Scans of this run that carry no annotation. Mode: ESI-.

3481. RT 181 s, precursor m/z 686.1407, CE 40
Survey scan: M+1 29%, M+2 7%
53.939(6%)
68.092(5%)
78.958(100%)
96.968(17%)
128.871(5%)
134.047(13%)
158.926(15%)
218.229(6%)
339.078(16%)
686.147(57%)

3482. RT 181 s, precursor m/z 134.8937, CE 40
92.024(77%)
92.918(4%)
93.029(4%)
99.924(4%)
109.883(4%)
134.893(100%)

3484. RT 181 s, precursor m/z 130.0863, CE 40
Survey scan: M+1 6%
72.145(6%)
102.987(25%)
130.086(100%)

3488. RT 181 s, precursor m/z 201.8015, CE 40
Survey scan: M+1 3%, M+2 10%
123.877(8%)
129.003(21%)
135.029(4%)
156.998(33%)
164.811(4%)
164.835(100%)
166.833(40%)
201.802(81%)

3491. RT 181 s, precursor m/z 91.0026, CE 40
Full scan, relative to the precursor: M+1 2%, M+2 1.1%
80.115(100%)

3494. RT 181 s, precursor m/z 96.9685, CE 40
78.958(100%)
79.956(8%)

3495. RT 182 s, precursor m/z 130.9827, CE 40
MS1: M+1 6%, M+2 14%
80.059(36%)
102.988(100%)
115.919(37%)

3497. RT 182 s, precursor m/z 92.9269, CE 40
50.025(17%)
53.182(16%)
85.634(17%)
92.927(100%)

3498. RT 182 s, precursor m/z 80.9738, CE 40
80.140(8%)
80.916(100%)

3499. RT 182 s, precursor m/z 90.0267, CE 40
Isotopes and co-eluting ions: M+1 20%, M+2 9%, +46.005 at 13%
51.820(18%)
60.903(15%)
86.580(16%)
90.026(100%)

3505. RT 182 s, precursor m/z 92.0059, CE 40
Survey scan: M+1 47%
53.530(100%)

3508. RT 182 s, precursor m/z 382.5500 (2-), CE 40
78.958(100%)
115.003(10%)
134.046(73%)
158.925(14%)
206.069(10%)
213.369(15%)
303.095(22%)
315.022(17%)
382.548(12%)
686.145(14%)

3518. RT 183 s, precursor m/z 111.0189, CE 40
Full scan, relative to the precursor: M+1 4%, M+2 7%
53.427(17%)
55.523(15%)
111.019(100%)

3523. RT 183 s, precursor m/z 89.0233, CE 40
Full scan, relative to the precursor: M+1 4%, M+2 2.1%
71.013(2%)
87.007(2%)
89.023(100%)

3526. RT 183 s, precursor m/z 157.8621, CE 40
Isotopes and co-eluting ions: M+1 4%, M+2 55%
61.987(4%)
70.998(10%)
86.993(16%)
102.988(30%)
114.988(20%)
125.872(9%)
127.869(3%)
130.983(100%)
131.984(6%)
157.862(13%)

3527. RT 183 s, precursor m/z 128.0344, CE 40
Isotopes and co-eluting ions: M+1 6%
88.293(10%)
94.521(11%)
128.035(100%)

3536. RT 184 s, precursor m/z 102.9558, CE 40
60.265(100%)

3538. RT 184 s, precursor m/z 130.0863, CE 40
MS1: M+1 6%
53.077(6%)
75.922(7%)
88.039(10%)
102.988(41%)
130.086(100%)

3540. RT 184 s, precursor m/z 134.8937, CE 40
92.024(72%)
99.924(5%)
134.894(100%)

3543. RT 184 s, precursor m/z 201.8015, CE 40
123.877(9%)
129.004(22%)
156.998(31%)
159.854(4%)
164.835(100%)
164.867(5%)
166.832(41%)
180.146(3%)
201.801(74%)

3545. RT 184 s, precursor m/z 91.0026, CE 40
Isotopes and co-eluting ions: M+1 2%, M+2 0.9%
75.698(100%)

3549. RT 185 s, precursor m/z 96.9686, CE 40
78.958(100%)
79.956(12%)

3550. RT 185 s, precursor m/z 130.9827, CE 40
102.987(100%)
115.921(55%)

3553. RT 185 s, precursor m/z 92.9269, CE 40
68.367(15%)
80.072(18%)
92.927(100%)

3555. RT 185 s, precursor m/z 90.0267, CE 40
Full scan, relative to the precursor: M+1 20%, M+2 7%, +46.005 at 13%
65.582(10%)
87.218(13%)
90.027(100%)

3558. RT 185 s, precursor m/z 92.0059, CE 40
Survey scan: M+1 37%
60.046(100%)
70.999(75%)
73.036(77%)
80.067(87%)

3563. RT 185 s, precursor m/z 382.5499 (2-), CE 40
71.012(7%)
78.958(39%)
115.003(12%)
134.046(100%)
162.078(8%)
206.068(36%)
213.329(6%)
213.371(4%)
303.084(7%)
686.138(4%)

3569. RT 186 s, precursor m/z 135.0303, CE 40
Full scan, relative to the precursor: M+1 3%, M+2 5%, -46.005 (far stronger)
79.031(3%)
92.024(74%)
99.924(5%)
135.030(100%)

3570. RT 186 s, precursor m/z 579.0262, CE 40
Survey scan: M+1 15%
78.958(100%)
96.969(25%)
111.019(34%)
158.924(93%)
211.950(40%)
254.988(37%)
303.112(50%)
323.028(32%)
402.997(63%)
579.029(53%)

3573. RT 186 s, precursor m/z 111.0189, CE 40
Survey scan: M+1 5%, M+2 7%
56.009(12%)
68.327(14%)
111.019(100%)

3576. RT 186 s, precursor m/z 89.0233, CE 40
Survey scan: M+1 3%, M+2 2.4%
51.054(1%)
71.013(2%)
87.008(2%)
89.023(100%)

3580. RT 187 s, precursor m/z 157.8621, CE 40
61.987(5%)
70.998(10%)
86.993(19%)
102.988(33%)
114.988(19%)
125.872(8%)
127.870(4%)
130.983(100%)
131.984(5%)
157.863(13%)

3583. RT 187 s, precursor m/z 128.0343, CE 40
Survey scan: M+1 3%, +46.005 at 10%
88.040(19%)
128.035(100%)

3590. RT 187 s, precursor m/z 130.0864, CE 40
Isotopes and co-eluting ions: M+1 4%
85.065(9%)
102.988(22%)
130.086(100%)

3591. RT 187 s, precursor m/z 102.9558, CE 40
53.494(69%)
74.993(100%)
78.839(65%)
91.204(66%)

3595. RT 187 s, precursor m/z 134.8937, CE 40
65.014(3%)
92.024(66%)
93.028(3%)
106.960(3%)
134.894(100%)

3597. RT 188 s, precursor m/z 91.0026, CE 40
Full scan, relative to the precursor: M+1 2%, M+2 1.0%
53.694(100%)

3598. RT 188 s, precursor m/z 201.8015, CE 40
123.877(9%)
129.003(22%)
156.999(33%)
164.835(100%)
166.832(40%)
201.801(69%)

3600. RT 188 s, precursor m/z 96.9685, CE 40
78.958(100%)
79.956(9%)

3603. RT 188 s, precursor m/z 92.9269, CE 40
61.576(12%)
65.298(11%)
92.927(100%)

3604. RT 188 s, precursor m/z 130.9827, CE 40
102.988(100%)
115.919(46%)

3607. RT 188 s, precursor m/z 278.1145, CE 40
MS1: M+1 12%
73.039(51%)
74.023(45%)
130.059(17%)
160.076(36%)
164.070(48%)
164.927(23%)
165.938(64%)
203.082(21%)
261.088(22%)
278.115(100%)

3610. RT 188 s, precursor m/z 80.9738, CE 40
77.877(100%)

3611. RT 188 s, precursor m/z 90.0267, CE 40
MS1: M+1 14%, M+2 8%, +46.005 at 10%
50.739(15%)
57.525(16%)
59.199(13%)
72.463(14%)
90.027(100%)

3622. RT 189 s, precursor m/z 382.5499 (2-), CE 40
78.958(86%)
115.002(8%)
134.046(100%)
158.923(12%)
162.076(7%)
206.067(27%)
303.084(9%)
382.550(9%)
391.050(7%)
686.149(9%)

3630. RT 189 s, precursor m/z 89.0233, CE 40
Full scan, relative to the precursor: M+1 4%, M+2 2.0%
71.012(2%)
87.008(2%)
89.023(100%)

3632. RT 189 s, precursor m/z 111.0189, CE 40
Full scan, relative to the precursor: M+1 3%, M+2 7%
70.292(11%)
80.152(14%)
105.870(12%)
108.757(12%)
111.019(100%)

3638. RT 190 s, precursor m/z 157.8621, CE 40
61.987(5%)
70.998(10%)
86.993(20%)
102.988(32%)
114.988(18%)
125.872(8%)
127.869(4%)
130.983(100%)
131.984(6%)
157.862(11%)

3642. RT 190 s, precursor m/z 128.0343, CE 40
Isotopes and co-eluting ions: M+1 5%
53.014(12%)
80.068(12%)
128.034(100%)

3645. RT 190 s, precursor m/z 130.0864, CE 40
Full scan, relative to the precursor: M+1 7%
85.065(6%)
102.988(27%)
130.086(100%)

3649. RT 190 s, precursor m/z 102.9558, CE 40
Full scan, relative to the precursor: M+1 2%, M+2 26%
55.177(100%)

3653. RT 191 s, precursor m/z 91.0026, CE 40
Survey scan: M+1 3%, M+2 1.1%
85.851(100%)

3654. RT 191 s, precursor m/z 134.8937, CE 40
89.922(2%)
92.024(45%)
99.924(5%)
125.084(3%)
134.894(100%)

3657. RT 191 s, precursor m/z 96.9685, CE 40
78.958(100%)
79.956(8%)

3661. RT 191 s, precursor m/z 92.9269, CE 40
74.326(12%)
92.927(100%)

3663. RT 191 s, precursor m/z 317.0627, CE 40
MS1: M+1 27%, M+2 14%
139.982(36%)
157.994(80%)
160.011(21%)
203.082(22%)
243.066(21%)
271.057(97%)
289.065(54%)
290.069(19%)
301.080(20%)
317.064(100%)

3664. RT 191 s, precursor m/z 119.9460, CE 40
61.025(9%)
61.987(100%)
76.964(12%)
92.960(27%)
94.028(15%)

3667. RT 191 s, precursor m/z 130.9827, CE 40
51.997(33%)
80.097(29%)
102.988(100%)
115.919(67%)

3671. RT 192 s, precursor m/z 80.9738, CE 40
52.153(100%)
60.562(93%)
62.965(92%)

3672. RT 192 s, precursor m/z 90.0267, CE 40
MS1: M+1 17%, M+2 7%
59.678(15%)
70.061(14%)
78.610(14%)
90.026(100%)

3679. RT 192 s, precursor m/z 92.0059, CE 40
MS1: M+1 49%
92.024(100%)

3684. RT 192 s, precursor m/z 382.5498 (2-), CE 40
78.958(100%)
134.046(88%)
158.924(8%)
165.990(8%)
315.017(8%)
339.084(9%)
382.547(15%)
399.848(9%)
686.136(12%)
736.736(9%)

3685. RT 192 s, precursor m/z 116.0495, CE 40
73.028(6%)
99.925(100%)
100.925(10%)
116.050(58%)

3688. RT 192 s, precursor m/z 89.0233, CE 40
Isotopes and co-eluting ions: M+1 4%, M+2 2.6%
57.957(1%)
65.978(1%)
71.013(3%)
87.007(2%)
89.023(100%)

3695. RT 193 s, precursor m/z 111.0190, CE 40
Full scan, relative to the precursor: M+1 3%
62.785(13%)
111.019(100%)

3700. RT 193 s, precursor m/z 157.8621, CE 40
61.987(3%)
70.998(11%)
86.993(18%)
102.988(31%)
114.988(17%)
125.872(9%)
127.870(4%)
130.983(100%)
131.984(7%)
157.863(13%)

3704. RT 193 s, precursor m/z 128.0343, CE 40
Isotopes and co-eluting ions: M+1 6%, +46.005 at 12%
51.390(14%)
51.889(14%)
128.035(100%)

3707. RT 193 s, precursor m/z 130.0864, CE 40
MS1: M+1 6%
88.039(7%)
89.005(7%)
102.987(26%)
130.086(100%)

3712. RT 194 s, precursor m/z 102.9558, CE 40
55.906(66%)
65.970(59%)
68.042(59%)
69.998(64%)
75.953(62%)
80.056(77%)
80.067(100%)
90.992(65%)
99.955(58%)

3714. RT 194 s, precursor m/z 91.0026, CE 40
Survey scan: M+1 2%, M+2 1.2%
52.362(94%)
54.280(90%)
88.640(100%)

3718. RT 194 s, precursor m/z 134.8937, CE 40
92.024(27%)
99.925(4%)
134.894(100%)

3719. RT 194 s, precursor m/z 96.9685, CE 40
78.958(100%)
79.956(8%)

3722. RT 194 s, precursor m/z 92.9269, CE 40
90.488(10%)
92.927(100%)

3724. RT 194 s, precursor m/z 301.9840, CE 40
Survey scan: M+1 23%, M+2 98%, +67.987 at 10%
101.959(12%)
129.954(35%)
147.965(90%)
149.963(19%)
217.986(40%)
220.003(36%)
238.012(34%)
240.011(10%)
273.990(12%)
301.985(100%)

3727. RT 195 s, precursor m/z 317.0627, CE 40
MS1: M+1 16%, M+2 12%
61.987(35%)
95.994(16%)
114.004(16%)
132.015(23%)
157.995(75%)
163.943(22%)
217.790(24%)
271.058(78%)
289.069(47%)
317.067(100%)

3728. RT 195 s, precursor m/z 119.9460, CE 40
61.987(100%)
92.959(16%)

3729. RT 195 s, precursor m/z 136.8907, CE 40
93.033(4%)
94.930(6%)
96.976(3%)
110.925(18%)
136.891(100%)

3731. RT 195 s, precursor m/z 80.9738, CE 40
62.528(100%)
71.539(86%)
73.353(87%)
73.650(88%)

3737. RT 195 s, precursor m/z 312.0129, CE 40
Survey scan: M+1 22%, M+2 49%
95.993(8%)
111.988(18%)
139.983(34%)
157.994(100%)
158.996(10%)
198.033(10%)
217.986(13%)
220.001(12%)
238.013(12%)
312.014(92%)

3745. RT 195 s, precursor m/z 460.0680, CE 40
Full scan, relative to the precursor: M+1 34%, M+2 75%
129.953(12%)
147.873(6%)
147.965(43%)
149.960(8%)
185.004(7%)
217.983(8%)
261.027(13%)
279.039(17%)
460.069(100%)

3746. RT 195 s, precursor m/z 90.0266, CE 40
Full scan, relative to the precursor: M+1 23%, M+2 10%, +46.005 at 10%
70.859(15%)
90.027(100%)

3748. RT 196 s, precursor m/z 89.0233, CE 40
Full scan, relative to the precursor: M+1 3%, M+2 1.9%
71.013(3%)
87.008(2%)
89.023(100%)

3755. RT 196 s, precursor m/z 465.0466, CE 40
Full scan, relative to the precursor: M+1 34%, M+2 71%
72.008(10%)
138.998(8%)
181.006(12%)
185.005(69%)
186.005(8%)
198.031(11%)
217.986(12%)
220.001(8%)
238.011(10%)
465.046(100%)

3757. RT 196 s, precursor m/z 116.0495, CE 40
73.028(7%)
99.925(100%)
100.925(11%)
116.050(51%)

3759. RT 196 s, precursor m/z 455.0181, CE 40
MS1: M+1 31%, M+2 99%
129.954(7%)
147.965(17%)
181.007(4%)
192.006(4%)
217.986(25%)
220.003(13%)
238.013(12%)
273.988(4%)
328.995(6%)
455.018(100%)

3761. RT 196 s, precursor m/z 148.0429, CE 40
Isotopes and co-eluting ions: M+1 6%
53.940(19%)
55.965(18%)
104.958(29%)
110.097(23%)
120.954(100%)

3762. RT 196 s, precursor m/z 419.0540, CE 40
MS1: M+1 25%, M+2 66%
56.960(4%)
72.008(14%)
137.017(7%)
154.820(4%)
162.055(5%)
181.006(27%)
198.032(100%)
199.036(10%)
419.050(31%)

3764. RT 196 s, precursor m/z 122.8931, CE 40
122.893(100%)

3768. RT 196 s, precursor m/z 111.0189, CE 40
95.534(12%)
111.019(100%)

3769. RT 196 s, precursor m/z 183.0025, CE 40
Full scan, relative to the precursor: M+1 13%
139.012(74%)
183.003(100%)

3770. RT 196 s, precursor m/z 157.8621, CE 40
70.998(11%)
86.993(20%)
102.988(31%)
114.988(18%)
115.919(13%)
122.893(13%)
125.872(39%)
127.869(15%)
130.983(100%)
157.862(46%)

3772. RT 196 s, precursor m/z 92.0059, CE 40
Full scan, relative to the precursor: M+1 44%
54.912(82%)
54.960(98%)
57.033(95%)
69.068(85%)
71.920(100%)
79.002(96%)

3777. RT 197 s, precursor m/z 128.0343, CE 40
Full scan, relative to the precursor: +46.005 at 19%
68.899(12%)
96.251(12%)
128.034(100%)

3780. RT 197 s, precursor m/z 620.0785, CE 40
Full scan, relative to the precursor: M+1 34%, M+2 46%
72.008(12%)
162.055(6%)
181.005(14%)
185.005(16%)
198.031(11%)
200.028(7%)
216.017(7%)
303.079(8%)
421.033(9%)
620.078(100%)

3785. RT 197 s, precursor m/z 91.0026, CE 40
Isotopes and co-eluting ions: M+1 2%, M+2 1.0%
56.001(100%)

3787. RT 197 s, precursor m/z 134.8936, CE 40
92.024(20%)
99.925(4%)
134.894(100%)

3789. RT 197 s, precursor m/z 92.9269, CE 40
92.927(100%)

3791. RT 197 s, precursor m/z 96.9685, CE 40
78.958(100%)
79.956(11%)

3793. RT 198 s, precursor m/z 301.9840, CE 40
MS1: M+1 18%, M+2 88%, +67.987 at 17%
101.959(11%)
129.954(16%)
147.965(88%)
148.966(13%)
149.962(18%)
192.007(12%)
217.986(41%)
220.003(35%)
238.013(34%)
301.984(100%)

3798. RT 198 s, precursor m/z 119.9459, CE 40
61.987(100%)
94.029(8%)
103.114(8%)

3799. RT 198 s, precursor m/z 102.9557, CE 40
53.295(86%)
83.024(97%)
88.220(100%)

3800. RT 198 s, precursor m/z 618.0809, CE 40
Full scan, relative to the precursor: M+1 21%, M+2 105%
72.008(12%)
120.991(8%)
181.005(17%)
185.004(15%)
198.033(15%)
257.042(13%)
303.077(22%)
303.145(8%)
388.981(8%)
618.081(100%)

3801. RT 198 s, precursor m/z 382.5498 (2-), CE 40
73.309(9%)
78.958(100%)
110.018(9%)
134.046(72%)
142.913(10%)
206.067(14%)
314.006(15%)
315.016(14%)
515.504(11%)

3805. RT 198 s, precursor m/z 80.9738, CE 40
51.200(100%)
71.703(80%)
76.483(82%)

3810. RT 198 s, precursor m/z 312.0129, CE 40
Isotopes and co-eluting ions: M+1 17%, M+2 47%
111.988(17%)
139.983(32%)
157.993(100%)
158.996(13%)
181.006(10%)
198.032(11%)
217.987(12%)
220.005(12%)
238.012(11%)
312.013(86%)

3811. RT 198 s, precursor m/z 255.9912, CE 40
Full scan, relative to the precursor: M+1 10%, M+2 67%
72.008(13%)
125.015(10%)
137.014(7%)
162.056(10%)
181.005(23%)
198.032(100%)
200.030(19%)
219.843(34%)
221.842(13%)
255.992(54%)

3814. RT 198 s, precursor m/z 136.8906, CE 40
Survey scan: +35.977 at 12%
94.930(7%)
99.924(5%)
110.925(18%)
136.891(100%)

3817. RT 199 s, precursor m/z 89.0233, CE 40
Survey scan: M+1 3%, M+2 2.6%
71.013(3%)
87.008(2%)
89.023(100%)

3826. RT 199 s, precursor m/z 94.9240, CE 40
78.958(100%)
79.956(10%)
94.924(19%)

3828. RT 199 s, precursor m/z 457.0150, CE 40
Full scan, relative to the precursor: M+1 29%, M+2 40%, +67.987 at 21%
147.964(12%)
149.962(8%)
217.984(14%)
219.987(9%)
221.999(6%)
238.011(6%)
240.012(5%)
303.116(11%)
330.993(4%)
457.015(100%)

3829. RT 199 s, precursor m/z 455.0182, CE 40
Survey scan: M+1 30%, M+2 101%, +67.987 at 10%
129.955(7%)
147.965(14%)
185.004(5%)
215.813(5%)
217.985(25%)
220.002(14%)
238.011(10%)
303.136(4%)
328.994(8%)
455.018(100%)

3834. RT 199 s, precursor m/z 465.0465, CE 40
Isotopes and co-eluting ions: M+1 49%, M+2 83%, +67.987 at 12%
72.008(6%)
181.006(11%)
185.004(56%)
198.031(14%)
217.987(15%)
220.000(13%)
238.012(9%)
257.040(6%)
308.266(6%)
465.045(100%)

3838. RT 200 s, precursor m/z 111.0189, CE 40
73.097(17%)
80.142(26%)
111.018(100%)

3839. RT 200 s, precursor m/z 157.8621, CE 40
70.998(12%)
86.993(18%)
102.988(33%)
114.987(19%)
116.071(11%)
125.872(12%)
127.869(5%)
130.983(100%)
131.984(8%)
157.862(20%)

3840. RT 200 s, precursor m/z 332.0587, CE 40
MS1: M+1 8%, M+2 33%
61.987(100%)
68.457(65%)
87.047(76%)
88.681(68%)
93.405(75%)
163.137(72%)

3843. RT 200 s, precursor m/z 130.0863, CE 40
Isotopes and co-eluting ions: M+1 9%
88.041(10%)
102.988(25%)
124.018(7%)
130.086(100%)

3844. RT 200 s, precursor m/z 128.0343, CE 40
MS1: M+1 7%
127.870(20%)
128.034(100%)

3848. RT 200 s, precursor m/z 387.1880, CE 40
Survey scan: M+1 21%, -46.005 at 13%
127.050(32%)
128.036(27%)
130.085(32%)
238.084(23%)
301.876(18%)
369.179(54%)
387.189(100%)

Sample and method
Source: Homo sapiens
Instrument: Thermo Q Exactive HF-X Orbitrap
Material: gastric cancer cells
Method: negative ion mode
Genotype: ESRP1 knockdown (shRNA)
Strain: SNU-668 Erastin-resistant
Sample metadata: chromatography: Reversed phase; ACQUITY UPLC HSS T3 (100 x 2.1 mm, 1.8 µm); treatment: Knockout
Data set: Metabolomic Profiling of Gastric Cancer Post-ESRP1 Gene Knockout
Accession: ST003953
